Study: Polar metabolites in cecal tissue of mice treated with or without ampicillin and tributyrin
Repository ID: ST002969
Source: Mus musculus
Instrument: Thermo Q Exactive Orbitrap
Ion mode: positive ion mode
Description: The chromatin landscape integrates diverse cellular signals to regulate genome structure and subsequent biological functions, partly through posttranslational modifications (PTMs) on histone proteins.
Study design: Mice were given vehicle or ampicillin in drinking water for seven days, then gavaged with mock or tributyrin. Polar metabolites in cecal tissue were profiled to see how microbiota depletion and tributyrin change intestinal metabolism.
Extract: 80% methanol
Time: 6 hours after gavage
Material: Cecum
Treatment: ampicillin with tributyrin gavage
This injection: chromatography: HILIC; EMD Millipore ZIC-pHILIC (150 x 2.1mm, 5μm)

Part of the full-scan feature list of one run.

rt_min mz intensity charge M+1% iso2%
7.07 734.441 6.1e4 1 51 -
7.07 548.819 5.5e4 - - -
7.07 523.174 5.0e4 - - -
7.10 148.043 4.6e5 - - -
7.10 176.038 1.4e5 - - -
7.10 117.102 8.0e4 - - -
7.10 176.050 7.8e4 - - -
7.10 328.152 7.7e4 - - -
7.10 152.050 7.6e4 - - -
7.10 477.176 1.2e5 1 24 -
7.10 771.213 8.0e4 1 41 12
7.13 121.039 2.7e5 - - -
7.13 149.082 2.2e5 - - -
7.13 158.154 9.1e4 - - -
7.13 548.318 9.7e4 - - -
7.16 172.043 2.3e5 - - -
7.16 185.044 1.9e5 - - -
7.16 257.114 1.6e5 - - -
7.16 76.039 1.1e5 - - -
7.16 127.039 1.1e5 - - -
7.16 195.088 8.2e4 - - -
7.16 594.254 9.4e4 - - -
7.19 90.091 4.2e5 - - -
7.19 146.081 2.4e5 - - -
7.19 58.064 2.2e5 - - -
7.19 102.128 2.2e5 - - -
7.19 272.097 2.1e5 - - -
7.19 156.102 1.0e5 - - -
7.19 85.027 1.0e5 - - -
7.19 126.066 9.3e4 - - -
7.19 276.984 6.7e4 - - -
7.19 61.028 6.3e4 - - -
7.19 293.104 6.1e4 - - -
7.22 121.040 6.2e5 - - -
7.22 59.073 3.9e5 - - -
7.22 173.081 2.7e5 - - -
7.22 294.101 1.9e5 - - -
7.22 137.059 1.7e5 - - -
7.22 62.289 1.4e5 - - -
7.22 57.033 1.4e5 - - -
7.22 59.072 1.3e5 - - -
7.22 73.028 1.2e5 - - -
7.22 71.013 8.9e4 - - -
7.22 180.102 8.7e4 - - -
7.22 86.031 7.2e4 - - -
7.22 69.033 6.0e4 - - -
7.23 461.181 4.6e5 1 21 4
7.23 543.187 2.7e5 - - -
7.23 506.236 5.9e4 - - -
7.23 722.441 5.4e4 1 43 17
7.23 644.313 5.2e4 1 33 -
7.25 58.065 5.7e5 - - -
7.25 71.049 2.9e5 - - -
7.25 272.599 1.1e5 - - -
7.25 102.055 7.3e4 - - -
7.26 452.312 9.2e4 - - -
7.26 542.190 7.1e4 - - -
7.26 463.302 5.4e4 1 21 -
7.28 351.017 1.1e5 - - -
7.28 267.961 8.3e4 - - -
7.29 692.342 6.6e4 1 37 -
7.29 544.190 5.8e4 - - -
7.31 72.978 6.6e5 - - -
7.31 232.040 1.1e5 - - -
7.31 71.013 8.2e4 - - -
7.31 84.044 6.8e4 - - -
7.32 549.321 3.7e5 1 28 -
7.32 460.277 1.6e5 1 23 -
7.32 463.161 1.5e5 1 19 -
7.35 258.108 2.4e5 - - -
7.35 100.039 2.3e5 - - -
7.35 60.081 1.3e5 - - -
7.35 91.054 1.1e5 - - -
7.35 117.066 9.0e4 - - -
7.35 116.073 8.6e4 - - -
7.35 423.362 7.8e4 - - -
7.35 108.081 6.9e4 - - -
7.38 112.050 4.5e5 - - -
7.38 381.163 3.0e5 - - -
7.38 371.167 2.7e5 - - -
7.38 367.141 1.7e5 - - -
7.38 110.060 1.0e5 - - -
7.38 220.108 1.0e5 - - -
7.38 186.076 8.3e4 - - -
7.38 250.051 6.3e4 - - -
7.38 503.118 1.4e5 1 32 -
7.41 247.107 1.4e5 - - -
7.41 152.022 1.1e5 - - -
7.41 114.026 9.9e4 - - -
7.41 114.107 7.1e4 - - -
7.41 168.065 6.7e4 - - -
7.41 180.138 6.5e4 - - -
7.44 136.048 1.8e5 - - -
7.44 228.123 1.5e5 - - -
7.44 86.071 9.2e4 - - -
7.44 155.093 7.4e4 - - -
7.44 83.085 7.2e4 - - -
7.45 507.114 1.2e5 1 26 6
7.45 597.287 1.1e5 1 35 9
7.47 144.982 4.0e5 - - -
7.47 325.154 3.0e5 - - -
7.47 143.082 1.9e5 - - -
7.47 229.118 1.1e5 - - -
7.47 352.198 1.0e5 - - -
7.47 117.138 9.1e4 - - -
7.47 160.133 7.3e4 - - -
7.47 96.044 6.9e4 - - -
7.47 154.086 5.7e4 - - -
7.50 196.064 9.5e4 - - -
7.50 309.151 5.6e4 - - -
7.50 332.186 5.1e4 - - -
7.51 589.246 9.5e4 1 29 -
7.51 632.172 6.8e4 1 41 -
7.51 479.217 6.1e4 1 23 -
7.53 83.085 1.3e5 - - -
7.53 192.091 6.8e4 - - -
7.56 210.114 5.6e5 1 7 -
7.56 193.088 3.4e5 - - -
7.56 56.050 1.6e5 - - -
7.56 257.113 1.6e5 - - -
7.56 209.118 1.4e5 - - -
7.56 152.047 1.4e5 - - -
7.56 310.147 1.2e5 - - -
7.56 400.269 9.2e4 - - -
7.56 145.134 7.8e4 - - -
7.56 202.107 7.4e4 - - -
7.56 142.086 6.1e4 - - -
7.56 268.177 5.2e4 - - -
7.57 556.283 3.5e5 1 28 8
7.57 777.391 2.5e5 1 34 15
7.57 741.226 6.2e4 1 28 -
7.60 134.081 3.7e5 - - -
7.60 140.082 1.3e5 - - -
7.60 328.152 1.2e5 - - -
7.60 309.184 5.7e4 - - -
7.60 256.165 5.2e4 - - -
7.63 55.054 1.9e5 - - -
7.63 181.053 1.5e5 - - -
7.63 105.066 1.0e5 - - -
7.63 55.054 9.7e4 - - -
7.63 58.065 7.7e4 - - -
7.63 245.101 5.6e4 - - -
7.63 278.211 5.3e4 - - -
7.63 740.221 1.6e5 - - -
7.63 834.438 1.3e5 1 39 15
7.66 100.076 4.4e5 - - -
7.66 140.038 3.3e5 - - -
7.66 433.204 2.9e5 1 17 11
7.66 146.118 2.8e5 1 9 -
7.66 83.085 2.3e5 - - -
7.66 185.128 1.1e5 - - -
7.66 433.134 1.1e5 - - -
7.66 415.193 8.0e4 - - -
7.66 211.144 7.9e4 - - -
7.66 321.221 7.4e4 - - -
7.66 122.071 5.2e4 - - -
7.66 277.199 5.2e4 - - -
7.66 702.288 3.7e5 1 34 24
7.66 767.396 2.6e5 1 41 18
7.66 681.359 2.1e5 1 37 17
7.66 654.311 2.0e5 1 34 17
7.66 654.243 9.0e4 1 29 -
7.66 460.248 8.5e4 - - -
7.66 683.307 7.0e4 2 65 -
7.66 461.198 5.9e4 1 40 -
7.66 483.177 5.0e4 - - -
7.69 196.133 5.0e5 1 14 -
7.69 267.174 3.3e5 - - -
7.69 72.979 2.4e5 - - -
7.69 411.216 1.1e5 - - -
7.69 254.140 9.9e4 - - -
7.69 126.022 5.3e4 - - -
7.69 87.055 5.1e4 - - -
7.69 533.129 3.8e5 1 25 6
7.72 244.098 4.2e5 - - -
7.72 392.221 1.9e5 - - -
7.72 146.980 1.8e5 - - -
7.72 242.113 1.7e5 - - -
7.72 233.113 1.6e5 - - -
7.72 237.114 6.4e4 - - -
7.72 481.180 3.1e5 1 21 -
7.72 463.222 1.4e5 - - -
7.72 519.205 6.6e4 1 17 -
7.75 126.066 3.9e5 1 5 -
7.75 184.118 1.5e5 - - -
7.75 138.055 1.1e5 - - -
7.75 144.066 8.8e4 - - -
7.75 137.081 6.7e4 - - -
7.76 617.234 1.5e5 1 30 8
7.78 260.072 4.1e5 1 11 -
7.78 146.027 1.5e5 - - -
7.78 314.092 1.4e5 - - -
7.78 189.123 1.4e5 - - -
7.78 169.134 9.7e4 - - -
7.78 204.123 5.3e4 - - -
7.79 676.294 4.3e5 1 28 17
7.79 455.186 8.7e4 1 18 -
7.81 276.181 2.3e5 - - -
7.81 189.073 2.1e5 - - -
7.81 208.118 1.7e5 - - -
7.81 143.118 1.4e5 - - -
7.81 173.137 5.9e4 - - -
7.81 387.181 5.6e4 - - -
7.81 271.092 5.4e4 - - -
7.85 209.102 5.0e5 1 8 -
7.85 100.076 5.0e5 - - -
7.85 226.128 1.2e5 - - -
7.88 174.149 2.8e5 1 12 -
7.88 72.979 1.3e5 - - -
7.91 120.102 2.3e5 - - -
7.91 158.092 9.3e4 - - -
7.91 247.075 5.1e4 - - -
7.94 74.096 2.9e5 - - -
7.94 129.102 1.7e5 - - -
7.94 173.128 7.7e4 - - -
7.94 247.058 5.4e4 - - -
7.97 231.084 2.3e5 1 11 -
8.01 172.133 6.0e5 - - -
8.01 569.292 1.4e5 1 30 6
8.04 102.066 6.0e5 - - -
8.04 291.049 3.1e5 1 13 -
8.04 113.034 1.2e5 - - -
8.04 527.161 7.7e4 1 20 -
8.04 505.179 5.4e4 1 20 -
8.07 62.037 4.3e5 - - -
8.07 275.075 2.2e5 1 12 -
8.07 253.093 1.8e5 1 11 -
8.07 325.139 6.9e4 - - -
8.07 61.055 5.4e4 - - -
8.10 90.091 5.1e5 1 6 -
8.10 139.098 2.5e5 - - -
8.10 127.123 2.0e5 - - -
8.10 72.978 1.3e5 - - -
8.10 171.186 7.4e4 - - -
8.10 361.110 7.4e4 - - -
8.13 356.155 1.7e5 - - -
8.13 377.084 7.0e4 - - -
8.13 232.040 5.4e4 - - -
8.17 84.081 1.4e5 - - -
8.17 145.086 5.8e4 - - -
8.17 110.071 5.3e4 - - -
8.17 695.378 1.0e5 1 36 10
8.20 215.139 2.1e5 - - -
8.20 152.057 6.6e4 - - -
8.23 226.082 1.2e5 - - -
8.23 70.065 5.9e4 - - -
8.23 128.107 5.1e4 - - -
8.26 174.113 1.4e5 - - -
8.26 58.065 1.0e5 - - -
8.26 231.134 8.1e4 - - -
8.26 131.118 7.9e4 - - -
8.29 115.086 2.0e5 - - -
8.29 156.102 1.9e5 - - -
8.29 103.086 1.0e5 - - -
8.29 136.993 6.0e4 - - -
8.30 485.119 8.3e4 1 26 5
8.33 72.979 3.3e5 - - -
8.33 176.005 2.1e5 - - -
8.33 219.134 1.9e5 - - -
8.33 112.087 1.7e5 - - -
8.33 140.082 1.4e5 - - -
8.33 311.040 1.3e5 - - -
8.33 181.010 5.5e4 - - -
8.36 160.031 1.9e5 - - -
8.36 188.092 9.7e4 - - -
8.36 197.128 8.8e4 - - -
8.36 55.029 8.1e4 - - -
8.36 274.140 7.2e4 - - -
8.36 137.098 7.0e4 - - -
8.36 160.025 5.7e4 - - -
8.36 175.999 5.4e4 - - -
8.36 208.064 5.4e4 - - -
8.39 177.000 2.4e5 - - -
8.40 780.389 9.8e4 1 42 10
8.42 182.104 3.6e5 - - -
8.42 178.072 2.6e5 - - -
8.42 307.151 2.2e5 - - -
8.42 95.060 1.6e5 - - -
8.42 169.061 1.2e5 - - -
8.42 218.102 1.1e5 - - -
8.42 236.151 1.0e5 - - -
8.42 154.061 9.7e4 - - -
8.42 296.070 9.5e4 - - -
8.42 226.119 8.5e4 - - -
8.42 200.092 7.0e4 - - -
8.42 196.984 5.8e4 - - -
8.42 193.134 5.0e4 - - -
8.45 217.118 1.9e5 - - -
8.45 200.054 1.7e5 - - -
8.45 172.043 1.4e5 - - -
8.45 228.196 1.4e5 - - -
8.45 58.065 1.3e5 - - -
8.45 89.071 7.4e4 - - -
8.45 278.212 7.2e4 - - -
8.45 278.223 6.7e4 - - -
8.45 154.072 6.7e4 - - -
8.45 178.086 6.1e4 - - -
8.45 109.101 6.0e4 - - -
8.45 146.027 5.3e4 - - -
8.45 119.035 5.2e4 - - -
8.46 611.267 1.7e5 1 31 -
8.46 531.310 6.2e4 1 29 -
8.49 158.154 1.1e5 - - -
8.49 196.064 6.2e4 - - -
8.49 311.160 6.1e4 - - -
8.52 225.123 6.8e4 - - -
8.52 541.075 2.2e5 1 25 9
8.52 525.101 2.0e5 1 25 6
8.55 166.072 2.2e5 - - -
8.55 200.128 2.0e5 1 14 -
8.55 203.103 1.4e5 - - -
8.55 269.161 8.8e4 - - -
8.55 160.133 8.3e4 - - -
8.55 98.060 6.8e4 - - -
8.55 191.081 6.0e4 - - -
8.55 246.134 5.5e4 - - -
8.55 108.048 5.1e4 - - -
8.56 606.182 9.5e4 1 31 7
8.58 144.048 2.7e5 - - -
8.58 195.088 1.6e5 - - -
8.58 210.076 1.6e5 - - -
8.58 200.176 1.1e5 - - -
8.58 259.129 8.7e4 - - -
8.58 224.139 7.9e4 - - -
8.58 107.070 5.9e4 - - -
8.58 172.170 5.7e4 - - -
8.58 110.071 5.2e4 - - -
8.61 134.081 5.4e5 - - -
8.61 192.065 1.4e5 - - -
8.61 176.092 8.4e4 - - -
8.61 130.050 6.9e4 - - -
8.61 142.123 6.3e4 - - -
8.65 114.055 4.7e5 1 8 -
8.65 164.092 1.5e5 - - -
8.65 168.066 1.5e5 - - -
8.65 116.143 1.3e5 - - -
8.65 155.118 9.7e4 - - -
8.65 276.181 9.0e4 - - -
8.65 148.060 8.2e4 - - -
8.65 395.202 7.0e4 - - -
8.65 277.095 6.4e4 - - -
8.65 245.059 6.2e4 - - -
8.65 180.102 5.9e4 - - -
8.68 276.196 4.3e5 - - -
8.68 139.123 4.0e5 1 9 -
8.68 207.080 1.8e5 - - -
8.68 182.027 1.6e5 - - -
8.68 88.050 9.4e4 - - -
8.71 140.071 6.9e5 1 7 -
8.71 105.074 4.8e5 - - -
8.71 186.076 1.1e5 - - -
8.71 182.118 9.5e4 - - -
8.71 178.123 5.3e4 - - -
8.74 298.097 1.4e5 - - -
8.74 60.081 1.0e5 - - -
8.74 116.107 9.9e4 - - -
8.74 279.134 8.0e4 - - -
8.74 232.041 7.1e4 - - -
8.74 80.049 6.2e4 - - -
8.74 210.124 5.2e4 - - -
8.74 87.063 5.1e4 - - -
8.78 461.108 5.4e5 1 25 5
8.81 85.028 6.0e5 - - -
8.81 106.086 2.9e5 - - -
8.81 120.065 9.1e4 - - -
8.81 155.107 8.8e4 - - -
8.81 98.071 8.6e4 - - -
8.81 216.067 7.2e4 - - -
8.81 100.050 7.0e4 - - -
8.81 101.107 6.3e4 - - -
8.81 455.189 3.1e5 1 18 3
8.81 512.268 7.1e4 1 31 11
8.81 529.295 6.0e4 1 31 -
8.84 136.112 3.6e5 - - -
8.84 232.118 2.6e5 - - -
8.84 158.081 2.6e5 - - -
8.84 146.980 2.3e5 - - -
8.84 287.127 1.6e5 - - -
8.84 226.180 1.3e5 - - -
8.84 143.081 1.2e5 - - -
8.84 138.066 1.2e5 - - -
8.84 266.054 1.1e5 - - -
8.84 185.067 1.1e5 - - -
8.84 126.055 1.0e5 - - -
8.84 250.080 9.7e4 - - -
8.84 142.086 7.9e4 - - -
8.84 113.047 7.2e4 - - -
8.84 105.068 5.5e4 - - -
8.85 439.186 9.5e4 1 24 6
8.87 102.128 6.0e5 - - -
8.87 58.064 1.7e5 - - -
8.87 144.066 1.4e5 - - -
8.87 277.199 9.9e4 - - -
8.87 59.072 9.4e4 - - -
8.87 168.077 6.9e4 - - -
8.87 166.108 6.4e4 - - -
8.87 104.045 5.9e4 - - -
8.87 252.048 5.9e4 - - -
8.87 210.087 5.6e4 - - -
8.87 97.076 5.4e4 - - -
